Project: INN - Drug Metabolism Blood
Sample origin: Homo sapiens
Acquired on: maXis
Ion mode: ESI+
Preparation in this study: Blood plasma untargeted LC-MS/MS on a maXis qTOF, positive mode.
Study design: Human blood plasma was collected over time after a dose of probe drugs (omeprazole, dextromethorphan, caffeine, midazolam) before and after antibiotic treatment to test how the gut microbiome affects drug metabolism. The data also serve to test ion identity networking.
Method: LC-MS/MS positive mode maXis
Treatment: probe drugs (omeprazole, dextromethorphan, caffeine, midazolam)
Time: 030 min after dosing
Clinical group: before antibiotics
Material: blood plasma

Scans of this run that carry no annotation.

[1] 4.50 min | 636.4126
636.4065[100]
101.0960[30]
133.0859[18]
235.1585[17]
176.1258[17]
337.2891[16]
191.1308[15]
520.3118[15]
117.0554[14]
252.0311[14]
584.0668[13]
305.2329[12]
615.3917[12]
354.9909[12]
237.1436[12]
397.2484[12]
405.2479[11]
442.7315[11]
204.1652[11]
541.3463[11]
564.6377[11]
471.3531[10]
266.2299[10]
444.1047[10]
600.8801[10]
80.9504[10]
161.1103[10]
203.1590[10]
503.2815[10]
433.1133[10]
551.3346[10]
131.0723[9]
277.1241[9]
411.1091[9]
521.3355[9]
117.0931[9]

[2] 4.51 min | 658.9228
658.9232[100]
616.1668[50]
657.4082[24]
160.1066[18]
102.0595[17]
461.9162[17]
217.1762[16]
656.4367[16]
599.8507[15]
657.3479[15]
615.2316[15]
80.9478[14]
578.3649[13]
601.6570[13]
619.1561[12]
168.0520[11]
233.1355[11]
259.1629[11]
366.0611[11]
564.0723[11]
571.8523[11]
530.3243[11]
590.6622[10]
655.9092[10]
217.0310[10]
559.3434[9]
534.7313[9]
595.3782[9]
203.1619[8]
497.2049[8]
145.1121[8]
450.0227[8]
523.2366[8]
638.4357[8]
369.1884[8]
531.0676[7]

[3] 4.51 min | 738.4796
738.4746[100]
647.6365[15]
253.1147[10]
579.6455[8]
522.2552[8]
639.3906[8]
283.1292[8]
505.3283[8]
164.9199[7]
340.1342[7]
133.0901[7]
532.6793[7]
101.0586[7]
147.1072[7]
452.0275[7]
488.2513[7]
540.3157[7]
560.8285[7]
218.0671[7]
427.1886[7]
655.7364[7]
702.4572[6]
598.7845[6]
450.7499[6]
608.9809[6]
736.5211[5]
679.8693[5]
235.1117[5]
361.0169[5]
387.2740[5]
703.9318[5]
532.7419[5]
606.8698[5]
282.1836[5]
570.0875[5]
582.2538[5]

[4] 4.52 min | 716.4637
716.4638[100]
321.2389[19]
278.6986[18]
388.3112[18]
310.2037[18]
647.2457[17]
686.4214[16]
598.3384[15]
103.0725[14]
713.4457[13]
111.1161[13]
575.6657[13]
702.0557[13]
714.4711[12]
115.9632[12]
307.2084[12]
657.8701[12]
713.5286[12]
147.1028[11]
479.0281[11]
635.3962[11]
678.2253[11]
143.0712[11]
249.1624[11]
347.9619[11]
201.0296[10]
216.1326[10]
426.0858[10]
238.9401[9]
263.1834[9]
517.7098[9]
566.8849[9]
80.9467[9]
599.5714[8]
646.6498[8]

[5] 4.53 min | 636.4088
636.4021[100]
133.0858[8]
237.1595[7]
165.1068[7]
208.1153[6]
549.2536[6]
150.9577[5]
173.0951[5]
312.1955[5]
180.1083[5]
200.0146[5]
633.3947[5]
117.0882[5]
409.8220[5]
287.1471[5]
324.6977[5]
530.8445[5]
159.1391[5]
203.1631[5]
472.9916[5]
86.0988[4]
499.7027[4]
233.1127[4]
393.3112[4]
449.2758[4]
468.2738[4]
186.1049[4]
388.7680[4]
156.1021[4]
182.9427[4]
489.3055[4]
521.3146[4]
575.0067[4]
633.9088[4]
634.4240[4]
131.0690[4]

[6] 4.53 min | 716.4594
716.4561[100]
713.4451[21]
184.0772[17]
332.2405[12]
157.1065[12]
446.3024[11]
713.9940[11]
321.1086[11]
371.7242[11]
650.3856[11]
537.7012[10]
235.1102[10]
143.0873[9]
315.1805[9]
613.6407[9]
395.9207[9]
651.9369[9]
173.1516[8]
303.2001[8]
321.2038[8]
636.8950[8]
302.1584[8]
379.0023[8]
191.1266[8]
354.2298[8]
99.0808[7]
549.5278[7]
602.7428[7]
696.3641[7]
217.0295[7]
237.1375[7]
595.2637[7]
636.9667[7]
398.2756[7]
490.7649[7]
594.8186[7]

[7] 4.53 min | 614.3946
614.3900[100]
299.1459[8]
420.9311[7]
326.1832[7]
132.0788[7]
161.1245[7]
585.2454[7]
203.1577[6]
527.8234[6]
611.2236[6]
576.8417[6]
219.1612[6]
559.1796[6]
612.3839[5]
462.1961[5]
565.6389[5]
351.2313[5]
473.2199[5]
599.2471[5]
145.1237[4]
274.1147[4]
365.2810[4]
450.1824[4]
487.3064[4]
611.8776[4]
101.0902[4]
281.1720[4]
385.2379[4]
534.4944[4]
288.1439[4]
127.0714[4]
495.1841[4]
519.8671[4]
118.9964[4]
177.0854[4]
417.2489[4]

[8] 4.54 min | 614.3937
614.3903[100]
89.0589[12]
191.1240[12]
612.4346[11]
299.1371[11]
133.0823[9]
166.1110[8]
201.1103[8]
599.2371[7]
593.1753[7]
117.0885[7]
397.2091[6]
147.0947[6]
166.0839[6]
517.5859[6]
582.2336[6]
193.1331[6]
549.3239[6]
572.1518[6]
576.3935[6]
582.3087[6]
344.2264[6]
377.0236[6]
458.8499[6]
187.9868[5]
162.0899[5]
214.1170[5]
429.1623[5]
103.0733[5]
584.9952[5]
611.8850[5]
599.4149[5]
392.2343[5]
397.3438[5]
455.2796[5]
261.8579[5]

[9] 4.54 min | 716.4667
716.4570[100]
714.4843[17]
490.1544[12]
697.9197[12]
516.7004[10]
379.2856[10]
679.3948[10]
159.0767[10]
127.0790[10]
137.1007[10]
148.1038[9]
159.0981[9]
110.0689[9]
713.9417[9]
141.1042[8]
629.2660[8]
698.3168[8]
149.0733[7]
235.1478[7]
606.5715[7]
621.3978[7]
490.2653[7]
447.2553[7]
161.1331[6]
462.8643[6]
639.8253[6]
362.2326[6]
467.1646[6]
382.7325[6]
467.2616[5]
535.2490[5]
594.8963[5]
592.1425[5]
668.0646[5]

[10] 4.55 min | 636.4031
636.4064[100]
141.0900[12]
633.9296[11]
374.3346[11]
189.0955[9]
87.0451[9]
103.0762[8]
158.9729[8]
221.1522[8]
177.1160[7]
274.1579[7]
312.1003[7]
171.1035[7]
615.7776[7]
146.1299[7]
599.3766[6]
125.0256[6]
632.9313[6]
339.2481[6]
131.0700[6]
271.2045[6]
342.9515[6]
470.2810[6]
316.1400[6]
350.1001[6]
613.0476[6]
299.1432[5]
618.1290[5]
633.3917[5]
453.6686[5]

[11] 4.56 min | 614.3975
614.3949[100]
611.8942[22]
599.2489[19]
142.9423[13]
208.1431[12]
527.5651[11]
473.2365[11]
439.3056[11]
478.1939[11]
89.0615[10]
115.1139[10]
187.0814[10]
230.1467[10]
85.0639[10]
237.1605[10]
331.2193[10]
494.2166[10]
532.0899[10]
480.2345[10]
434.9255[10]
527.1827[9]
338.2242[9]
540.6659[9]
279.0878[9]
297.1289[9]
449.3246[9]
493.3300[8]
612.4010[8]
101.0910[8]
478.3318[8]
506.2978[8]
515.2667[8]
589.0347[8]
136.0763[8]
183.1006[8]
222.1460[8]

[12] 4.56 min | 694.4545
694.4474[100]
636.1700[24]
147.1047[21]
172.1172[21]
551.3381[19]
301.2113[18]
321.2311[17]
282.1762[16]
189.1482[16]
145.1257[13]
367.7969[13]
614.8754[13]
186.1305[13]
545.7469[13]
86.0968[12]
161.0949[12]
667.3355[12]
327.1782[12]
391.1060[12]
429.2476[12]
103.0737[11]
423.0321[11]
470.9848[11]
642.8526[11]
677.1266[11]
626.3932[10]
326.0659[10]
603.0062[10]
663.1557[10]
264.2634[9]
502.3078[9]
221.1214[9]
235.1173[9]
441.3857[9]
335.1473[8]
489.3033[8]

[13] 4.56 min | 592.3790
592.3782[100]
145.1214[12]
184.0749[12]
147.1055[7]
590.4082[7]
131.1140[7]
288.1953[7]
503.2050[7]
161.1225[6]
534.4454[6]
407.1696[6]
516.8140[5]
568.1453[5]
103.0740[5]
324.8701[5]
567.2401[5]
579.6821[5]
589.5484[5]
239.1413[5]
547.3524[5]
549.1646[5]
589.3334[5]
225.0183[4]
537.9922[4]
117.0888[4]
536.4671[4]
148.1062[4]
175.1363[4]
338.0794[4]
575.3248[4]
205.1453[4]
203.1708[4]
274.1806[4]
530.4053[4]
590.1275[4]
525.2616[4]

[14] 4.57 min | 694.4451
694.4462[100]
147.1008[23]
277.0187[11]
145.1253[11]
417.2336[10]
161.1138[10]
560.9437[10]
279.2145[10]
431.2345[9]
467.2826[9]
155.0306[9]
220.1481[9]
103.0740[9]
138.0559[8]
658.9263[8]
102.0628[8]
658.0327[8]
252.9807[8]
455.7393[8]
593.1994[8]
608.5272[8]
104.1032[7]
541.6964[7]
686.3537[7]
644.5461[7]
651.3202[7]
264.2726[6]
347.2394[6]
466.7993[6]
651.9758[6]
338.9967[6]
472.1253[6]
482.1100[6]
504.7338[6]
227.1305[6]
650.9897[6]

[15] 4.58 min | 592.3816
592.3791[100]
103.0769[7]
101.0941[7]
589.3754[7]
147.1034[6]
160.1403[5]
179.1210[5]
590.3624[4]
590.3922[4]
405.6798[4]
89.0432[3]
213.1570[3]
492.7555[3]
553.3849[3]
269.0117[3]
301.1592[3]
215.1459[3]
552.0602[3]
103.0405[3]
184.0700[3]
271.0175[3]
439.3192[3]
503.1988[3]
589.0352[3]
203.1673[3]
256.9557[3]
381.8057[3]
533.1276[3]
177.1123[3]
585.0240[3]
491.2764[2]
589.9191[2]
590.1711[2]
418.7050[2]
559.8821[2]
229.1337[2]

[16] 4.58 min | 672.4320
672.4326[100]
208.1372[15]
569.0501[15]
648.9943[14]
463.9450[13]
162.0445[13]
177.1100[13]
649.5660[12]
371.2637[12]
347.9646[12]
112.0890[11]
374.0516[11]
140.0702[11]
478.6505[11]
225.1386[10]
564.6284[10]
567.3553[10]
571.8430[10]
338.1715[10]
506.3016[10]
637.4032[10]
207.1652[10]
248.9212[10]
328.9565[10]
339.2813[10]
462.6789[9]
556.9510[9]
594.6993[9]
459.8601[9]
181.1237[9]
263.0999[9]
503.3551[8]
547.1957[8]
612.5362[8]
661.4454[8]
669.3536[8]

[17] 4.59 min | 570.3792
101.0620[100]
133.0858[94]
201.1285[72]
206.1482[61]
444.2872[59]
530.7599[59]
568.0264[58]
365.1237[56]
568.6976[56]
315.8889[55]
109.0881[52]
249.1669[52]
568.2765[52]
568.5531[52]
89.0588[50]
373.8439[50]
476.3283[50]
537.4295[50]
315.0873[48]
217.1909[47]
177.1125[45]
115.1146[44]
143.0155[44]
229.1228[44]
504.7759[44]
202.1230[42]
463.3058[42]
480.0929[42]
146.1244[41]
205.1496[41]
403.2419[41]
183.1774[39]
479.2998[39]
567.3163[39]
293.2020[37]
103.0755[36]

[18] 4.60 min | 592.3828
592.3784[100]
205.1456[13]
103.0759[10]
590.3898[8]
589.9108[8]
381.2564[7]
231.1373[6]
89.0568[6]
219.1609[5]
332.7272[5]
590.8090[5]
400.9660[5]
520.5098[5]
289.1956[5]
547.2701[5]
88.0810[4]
301.1656[4]
459.2935[4]
145.0924[4]
184.0719[4]
184.8912[4]
235.1541[4]
581.3542[4]
315.1013[4]
378.7690[4]
506.3012[4]
590.3058[4]
177.1123[4]
131.0486[4]
523.1378[4]
265.2175[4]
230.9943[4]
208.9852[3]
275.2002[3]
370.7959[3]
434.0858[3]

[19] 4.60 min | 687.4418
687.4401[100]
361.7437[11]
519.3226[10]
299.1371[9]
617.2850[9]
145.1233[9]
650.4001[9]
164.1138[9]
208.1405[9]
131.1050[8]
649.3713[8]
105.9162[8]
669.3682[8]
181.0816[8]
212.0987[8]
253.1652[8]
637.3896[7]
89.0584[7]
378.1236[7]
598.6780[7]
133.0883[7]
308.1700[7]
658.4234[6]
640.5342[6]
647.1569[6]
680.4324[6]
300.1392[6]
175.1365[6]
646.0675[6]
498.9241[6]
522.3397[6]
454.0710[5]
662.1140[5]
260.1021[5]
484.2780[5]
505.2790[5]

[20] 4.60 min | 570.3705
570.3658[100]
568.3929[10]
550.3392[8]
568.0134[8]
478.3059[7]
507.3112[7]
145.1234[7]
89.0600[6]
504.7151[6]
147.1021[5]
399.0564[5]
480.1263[5]
568.3361[5]
331.1785[5]
567.2314[5]
115.1127[5]
416.3156[5]
503.7066[5]
243.1328[5]
529.1649[5]
538.6729[5]
173.9199[4]
215.1447[4]
367.1615[4]
467.3531[4]
550.2775[4]
467.6516[4]
516.5457[4]
371.1088[4]
448.9690[4]
475.2872[4]
482.2122[4]
560.3960[4]
300.1631[3]
301.8183[3]
474.6509[3]

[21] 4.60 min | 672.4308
672.4356[100]
514.9398[21]
558.5023[15]
278.7135[14]
584.5746[14]
636.8783[13]
133.0898[13]
506.1383[13]
670.3666[13]
181.1920[13]
197.1569[12]
177.1148[12]
198.0895[12]
210.9291[12]
126.0232[11]
206.1443[11]
508.5804[11]
293.2077[11]
670.8781[11]
215.0614[10]
266.1854[10]
417.2232[10]
173.1584[10]
173.0280[10]
647.8251[10]
656.4133[10]
670.4664[10]
339.2001[9]
575.3798[9]
188.0717[9]
489.9058[9]
531.3188[9]
556.7513[9]
468.0541[8]
595.3384[8]
325.2234[8]

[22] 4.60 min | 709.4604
709.4561[100]
184.0784[21]
651.8185[19]
706.6011[18]
246.9708[15]
678.1236[14]
510.4198[14]
619.5532[14]
212.9794[13]
317.2225[13]
641.5070[13]
649.6990[13]
385.8413[13]
90.9799[12]
173.1225[12]
701.9934[12]
308.7115[12]
147.1032[11]
578.6211[11]
707.4671[11]
682.9256[11]
707.5311[11]
345.9846[11]
384.7491[10]
583.9823[10]
707.9206[10]
286.1712[9]
286.9355[9]
101.0976[9]
570.8439[9]
662.1727[9]
615.5636[9]
706.5204[9]
432.8489[8]
421.2220[8]
704.5706[8]

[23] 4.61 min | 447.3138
273.2225[100]
447.3169[60]
255.2135[36]
445.3009[23]
271.2060[18]
272.2163[13]
274.2212[11]
161.1306[11]
145.1066[10]
256.2145[10]
402.7066[10]
121.1049[10]
355.4386[9]
283.2431[8]
420.7182[8]
412.1949[7]
411.2965[7]
445.2627[7]
162.1332[7]
425.1865[7]
181.1549[6]
348.2805[6]
157.0890[6]
249.1469[6]
175.1534[6]
424.4960[6]
389.1609[6]
81.0701[6]
147.1194[6]
271.0011[5]
273.1844[5]
321.2544[5]
401.3028[5]
100.0500[5]
133.1023[5]
330.7567[5]

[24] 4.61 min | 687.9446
687.9415[100]
685.4511[7]
650.4276[6]
87.0435[6]
683.4454[6]
685.9460[6]
632.3404[6]
397.2769[5]
146.1317[5]
684.9906[5]
123.0566[5]
399.2708[5]
640.3331[5]
299.1449[5]
527.3050[5]
614.9208[5]
622.0129[5]
189.1507[4]
379.2622[4]
133.0854[4]
686.3825[4]
101.0983[4]
433.2383[4]
629.3519[4]
103.0768[4]
572.1810[4]
311.1608[4]
312.6758[4]
632.0606[4]
511.0404[4]
607.3584[4]
634.4256[4]
197.0782[4]
596.5430[4]
311.1928[3]
345.2903[3]

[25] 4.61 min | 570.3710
570.3672[100]
381.0897[13]
144.1169[10]
176.1224[10]
101.1018[10]
404.2474[10]
97.1032[9]
323.1804[9]
469.9355[8]
133.0871[8]
519.4312[8]
303.1356[8]
103.0769[7]
165.1293[7]
168.9332[7]
177.0243[7]
517.1637[7]
126.0539[7]
264.2672[7]
413.3032[7]
473.3263[7]
531.7007[7]
566.8599[7]
292.9050[7]
540.2542[7]
472.8091[6]
568.2968[6]
184.1071[6]
434.7662[6]
177.1617[6]
336.9464[6]
348.7183[6]
549.2789[6]
81.0711[6]
409.0211[6]
433.8067[6]

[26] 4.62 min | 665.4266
665.4250[100]
191.1361[10]
393.7051[8]
506.9095[8]
639.3715[8]
89.0577[7]
230.1304[7]
238.1466[7]
662.3638[7]
101.0624[6]
662.9443[6]
341.9389[6]
534.3085[6]
641.3101[6]
259.1803[6]
348.6688[6]
428.1480[6]
567.1681[6]
89.0458[5]
291.9722[5]
233.1616[5]
627.4575[5]
645.2054[5]
663.4626[5]
485.1277[5]
619.3682[5]
159.1329[4]
265.0591[4]
279.2289[4]
481.2486[4]
642.9808[4]
485.2081[4]
147.1090[4]
286.9955[4]
348.7979[4]
584.5834[4]

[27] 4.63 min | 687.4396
687.4351[100]
685.4472[11]
281.0821[9]
649.8785[7]
89.0607[7]
191.1330[7]
242.1471[6]
351.2496[6]
599.1801[6]
181.1156[6]
284.9988[6]
413.0378[6]
185.0692[5]
319.2414[5]
495.2106[5]
554.3013[5]
381.7563[5]
161.1176[5]
203.1624[5]
447.2376[5]
575.7590[5]
593.0497[5]
338.1567[5]
353.1883[5]
618.3704[5]
189.1493[4]
419.2212[4]
438.2509[4]
517.1350[4]
684.9614[4]
685.3950[4]
173.1152[4]
511.3473[4]

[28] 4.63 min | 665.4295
665.4274[100]
663.4530[12]
662.4211[11]
599.2104[8]
87.0804[8]
244.1501[8]
161.1194[7]
446.2789[7]
464.9966[7]
103.0801[6]
477.9648[6]
270.1965[6]
87.0464[6]
510.1827[6]
540.5977[6]
337.2061[6]
433.9001[6]
512.2061[6]
145.1211[6]
357.1862[6]
662.9461[5]
350.8172[5]
540.3604[5]
533.7039[5]
436.7325[5]
213.1115[5]
394.0919[5]
622.0435[5]
505.3451[5]
614.8653[5]
621.6042[5]
187.1126[4]
203.1541[4]
391.2238[4]
594.3958[4]
563.5803[4]

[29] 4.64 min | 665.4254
665.4260[100]
636.8537[7]
103.0730[7]
577.3731[6]
177.1055[6]
191.1249[6]
261.1298[6]
584.9471[6]
540.2371[5]
642.3889[5]
133.0896[5]
313.1278[5]
417.2529[5]
295.1413[5]
296.2379[5]
622.0236[5]
196.0366[5]
244.1669[5]
102.0551[4]
410.1672[4]
300.7720[4]
319.1969[4]
350.9011[4]
658.9298[4]
171.0945[4]
263.2039[4]
401.2108[4]
647.5190[4]
189.1337[4]
355.8267[4]
101.0586[4]
145.1196[4]
274.0942[4]
606.6151[4]
620.5693[4]
638.6445[4]

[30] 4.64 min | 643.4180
643.4133[100]
622.3931[8]
640.3967[8]
641.2734[8]
159.1258[7]
87.0431[7]
457.2532[6]
245.1510[6]
227.1568[6]
481.2450[6]
518.7189[6]
335.2315[5]
641.2218[5]
641.3522[5]
199.0286[5]
457.1017[5]
205.1697[4]
617.6245[4]
177.1285[4]
297.1697[4]
461.1959[4]
581.2513[4]
281.1791[4]
371.1806[4]
208.1377[4]
608.3602[4]
184.0714[4]
641.3931[4]
105.0436[4]
548.0883[4]
265.2025[3]
195.1335[3]
490.5333[3]
582.1442[3]
604.2573[3]
639.7277[3]

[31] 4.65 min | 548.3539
548.3553[100]
147.1065[12]
195.0825[8]
497.2984[8]
115.0753[8]
356.8964[8]
103.0781[7]
463.2318[7]
514.3834[7]
104.0808[7]
173.1590[6]
305.2544[6]
312.2929[6]
395.2864[6]
443.2797[6]
515.4360[6]
201.1684[6]
361.2096[6]
83.0229[6]
183.0197[6]
523.2118[6]
179.8611[5]
301.1767[5]
355.8543[5]
85.0391[4]
338.1551[4]
337.1992[4]
361.3117[4]
335.1352[4]
355.2723[3]
530.3618[3]

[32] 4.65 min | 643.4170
643.4098[100]
101.0983[15]
157.1028[8]
640.9302[8]
570.8708[5]
632.4196[5]
87.0807[5]
266.1872[5]
365.1346[5]
562.3491[5]
275.1594[4]
633.7103[4]
279.1717[4]
636.7664[4]
252.1657[4]
190.1485[4]
147.1087[4]
259.1782[4]
230.1536[4]
327.1287[4]
504.3299[4]
600.2481[4]
258.1750[4]
399.1657[4]
411.1914[4]
525.7890[4]
641.4461[4]
205.1541[3]
283.0210[3]
284.0084[3]
611.3677[3]
626.0148[3]
430.2391[3]
640.7034[3]
641.8770[3]

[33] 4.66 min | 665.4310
665.4275[100]
133.0894[10]
622.0322[9]
613.9983[9]
577.1663[8]
425.9202[8]
663.4243[7]
83.0220[7]
164.9185[7]
177.1176[7]
179.1228[7]
226.1529[7]
628.8883[7]
521.0615[7]
652.3828[7]
101.0576[6]
230.1525[6]
307.1110[6]
431.2138[6]
89.0579[6]
101.0974[6]
560.3016[6]
605.6426[5]
620.2508[5]
621.3636[5]
159.1242[5]
115.9601[5]
299.8783[5]
579.6447[5]
603.5891[5]
480.6750[5]
513.1854[5]
646.4338[5]
419.0847[5]
431.1418[5]
327.1696[5]

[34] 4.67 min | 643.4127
643.4119[100]
640.9637[8]
203.1689[8]
538.8712[6]
563.5042[5]
639.9109[5]
469.3110[5]
102.0638[5]
146.1299[5]
191.1315[5]
258.0298[5]
266.1789[5]
311.1949[5]
464.2193[5]
214.1161[4]
269.1468[4]
346.2392[4]
290.1625[4]
89.0621[4]
146.0996[4]
433.7283[4]
440.7630[4]
133.0861[4]
570.1354[4]
641.2466[4]
219.1651[4]
393.2575[4]
560.2225[4]
633.2147[4]
131.1073[4]
281.0651[4]
586.3546[4]
265.1717[3]
597.8981[3]
622.3903[3]

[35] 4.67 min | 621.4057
621.4020[100]
540.0005[32]
455.9839[19]
267.9393[17]
290.9270[13]
558.0148[10]
413.9689[9]
477.9953[9]
248.9216[9]
309.9522[8]
463.2235[8]
331.9665[8]
457.9875[8]
277.2186[8]
212.9106[8]
619.4314[8]
351.9635[8]
491.7815[7]
206.9672[7]
250.9267[7]
393.9728[7]
543.6492[7]
105.0690[7]
577.7379[7]
337.1673[6]
373.9533[6]
583.6988[6]
261.0417[6]
362.2924[6]
475.9801[6]
539.6690[6]
243.9357[6]
458.5616[6]
305.9500[5]
386.2644[5]
425.3822[5]

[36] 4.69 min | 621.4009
621.4013[100]
540.0013[20]
558.0278[8]
274.9348[7]
361.2752[7]
619.2922[7]
246.9206[7]
319.2239[6]
477.9876[6]
389.9817[6]
147.1000[6]
186.1273[6]
413.9732[6]
548.6579[6]
619.3896[6]
99.0839[5]
133.0885[5]
175.9734[5]
168.9764[5]
414.9504[5]
270.2247[5]
429.3636[5]
289.9233[5]
300.1552[5]
312.9327[5]
203.0516[4]
531.3626[4]
545.1546[4]
115.1143[4]
191.1234[4]
265.9437[4]
295.2285[4]
317.8154[4]
371.9710[4]
430.2001[4]
462.2104[4]

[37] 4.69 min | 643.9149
643.9181[100]
147.1030[32]
133.0899[22]
641.4312[19]
556.0365[17]
367.9875[14]
526.3281[14]
141.0703[13]
342.0263[12]
425.2468[12]
515.1851[11]
599.2711[11]
514.2974[10]
143.1091[10]
156.0800[10]
345.9955[10]
115.1132[10]
245.2008[10]
265.2442[10]
311.2538[10]
131.1041[9]
319.2340[9]
492.8622[9]
103.0732[9]
363.9608[9]
395.2701[9]
470.3499[9]
487.7113[8]
490.9518[8]
324.2209[8]
640.7153[8]
365.2759[7]
444.3247[7]

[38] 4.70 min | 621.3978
621.3986[100]
361.2714[13]
558.0185[11]
540.0051[10]
103.0409[8]
331.9505[7]
463.1961[7]
446.9836[6]
619.3750[6]
245.1473[6]
618.8954[6]
393.9666[5]
415.9669[5]
171.1200[5]
331.0061[5]
227.9244[5]
250.9717[4]
517.0036[4]
261.0249[4]
333.9471[4]
345.1911[4]
485.2508[4]
161.0957[4]
164.9593[4]
226.9776[4]
230.1583[4]
336.9654[4]
488.2140[4]
550.1602[4]
223.9272[4]
224.9363[4]
530.3598[4]
612.4105[4]
131.0664[4]
160.1086[4]
541.0338[4]

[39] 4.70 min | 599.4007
319.2264[100]
259.0184[98]
292.7035[89]
436.7397[89]
383.6653[85]
313.1586[83]
357.1365[76]
587.8810[74]
131.1100[70]
87.0458[67]
337.2734[65]
562.2648[63]
596.9642[63]
331.9354[61]
471.1913[61]
241.1332[59]
314.0128[59]
431.7587[59]
323.2665[56]
424.2801[56]
579.2830[56]
171.0965[54]
261.1850[54]
147.0986[52]
278.2327[52]
285.1272[52]
312.8605[52]
338.2727[50]
425.1660[48]
481.2152[48]
186.9694[46]
467.2798[46]
487.3217[46]
431.7962[44]
597.3834[44]
595.5073[43]

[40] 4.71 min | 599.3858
599.3870[100]
337.2784[8]
313.1601[7]
172.9810[7]
302.1594[6]
102.0677[4]
236.1525[4]
133.0931[4]
327.9089[4]
339.2910[4]
205.1435[4]
207.1481[4]
494.4511[4]
456.3269[4]
559.0873[4]
115.0767[4]
191.1253[4]
101.0941[4]
150.0255[4]
267.1900[4]
299.1357[4]
351.2410[4]
395.2579[4]
193.1331[3]
532.8645[3]
324.7050[3]
416.0566[3]
534.8995[3]
536.9456[3]
558.6492[3]
310.3756[3]
334.2425[3]
341.2996[3]
471.1829[3]
593.4111[3]
320.2427[3]
